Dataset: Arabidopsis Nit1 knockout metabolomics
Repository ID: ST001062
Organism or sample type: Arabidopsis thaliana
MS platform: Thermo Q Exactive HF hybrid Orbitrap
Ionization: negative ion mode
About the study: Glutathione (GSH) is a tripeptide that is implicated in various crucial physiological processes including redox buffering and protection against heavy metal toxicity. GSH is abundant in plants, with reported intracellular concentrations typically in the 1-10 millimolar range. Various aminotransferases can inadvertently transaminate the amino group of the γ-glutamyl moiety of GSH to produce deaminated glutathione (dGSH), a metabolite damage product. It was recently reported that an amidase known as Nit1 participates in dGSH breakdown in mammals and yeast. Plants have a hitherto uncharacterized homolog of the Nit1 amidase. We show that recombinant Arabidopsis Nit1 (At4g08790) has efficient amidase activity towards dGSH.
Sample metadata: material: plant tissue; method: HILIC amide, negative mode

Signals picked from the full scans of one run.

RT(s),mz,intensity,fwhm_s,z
496,74.0234,2.6e6,1,-
496,207.0506,4.3e6,3,1
496,255.0544,3.8e6,4,1
496,210.0696,2.9e6,3,-
496,163.0603,2.4e6,3,1
496,89.0231,2.2e6,3,-
496,188.0558,2.1e6,4,1
496,174.0400,8.7e5,3,-
496,158.0450,7.8e5,3,-
496,402.0891,6.0e5,2,-
496,175.0605,5.7e5,5,-
496,220.0460,5.6e5,2,1
496,291.0472,5.0e5,6,-
496,105.0181,4.5e5,8,-
496,254.0153,4.4e5,3,-
496,146.9650,4.4e5,6,-
496,113.0232,3.8e5,5,-
496,249.0075,3.4e5,5,-
496,85.0282,3.0e5,3,-
496,331.0884,2.8e5,6,-
496,103.0388,2.8e5,4,-
496,154.9977,2.7e5,5,-
496,209.0120,2.7e5,3,-
497,131.0339,4.2e6,5,1
497,128.0342,1.9e6,8,-
497,193.0348,1.6e6,3,-
497,103.0025,1.4e6,7,-
497,290.0883,1.2e6,3,1
497,175.0240,1.1e6,3,-
497,245.0778,1.1e6,2,-
497,353.0364,9.1e5,10,1
497,321.0828,8.9e5,7,1
497,312.0951,8.1e5,2,-
497,376.1096,6.4e5,2,-
497,112.9845,6.2e5,15,-
497,205.0712,5.7e5,2,-
497,237.0436,4.0e5,3,-
497,335.0259,3.9e5,6,-
497,75.0074,3.6e5,4,-
497,229.9370,3.5e5,11,-
497,302.0731,3.3e5,3,-
497,73.0281,3.2e5,3,-
497,359.1200,3.2e5,3,-
497,236.0887,2.9e5,2,-
498,515.2095,1.4e6,3,1
498,245.1142,9.3e5,3,-
498,213.0780,3.8e5,4,-
499,607.1736,8.0e5,4,1
499,460.1674,6.6e5,4,1
499,521.1726,1.7e6,4,1
499,515.1621,1.2e6,4,1
499,477.1485,8.6e5,4,1
499,378.0894,4.8e5,4,-
499,431.1044,4.7e5,5,-
499,505.1779,3.2e5,3,-
499,454.1055,3.1e5,8,-
500,551.1835,3.8e6,4,1
500,491.1621,3.3e6,4,1
500,96.7783,1.4e6,3,-
500,281.0879,1.4e6,3,-
500,623.2047,8.7e5,3,1
500,96.7803,7.5e5,3,-
500,101.0259,5.0e5,4,-
500,85.2769,4.9e5,3,-
500,530.1729,3.3e5,4,-
500,470.1514,2.9e5,4,-
500,134.0166,3.1e6,2,-
500,187.9412,1.6e6,10,-
500,379.0823,1.0e6,4,1
500,232.9312,5.7e5,10,-
500,261.0729,5.4e5,3,-
500,61.9862,4.0e5,4,-
500,729.2317,2.8e5,3,-
501,377.0857,3.3e6,4,-
501,131.0339,2.9e6,5,1
501,577.1629,2.0e6,4,1
501,533.1363,1.9e6,7,1
501,453.1018,1.8e6,7,-
501,663.2003,1.0e6,4,1
501,89.0231,9.8e5,7,-
501,549.1679,9.4e5,6,1
501,455.1024,6.8e5,7,1
501,271.0574,6.8e5,10,-
501,653.2154,4.7e5,3,-
501,513.1458,3.9e5,7,-
501,160.0606,2.7e6,3,1
501,502.1782,1.5e6,3,1
501,588.1554,7.3e5,4,1
501,604.1295,3.5e5,4,-
501,534.1867,3.3e5,2,-
502,219.0142,3.1e5,3,-
502,91.0025,1.6e6,1,-
502,192.0693,8.7e5,3,-
503,226.0388,1.3e6,3,1
503,135.0287,1.9e6,2,-
504,359.1198,4.3e6,3,1
504,376.1098,4.2e6,5,1
504,174.0400,1.7e6,3,1
504,479.1621,7.3e5,5,1
504,447.1358,6.6e5,4,1
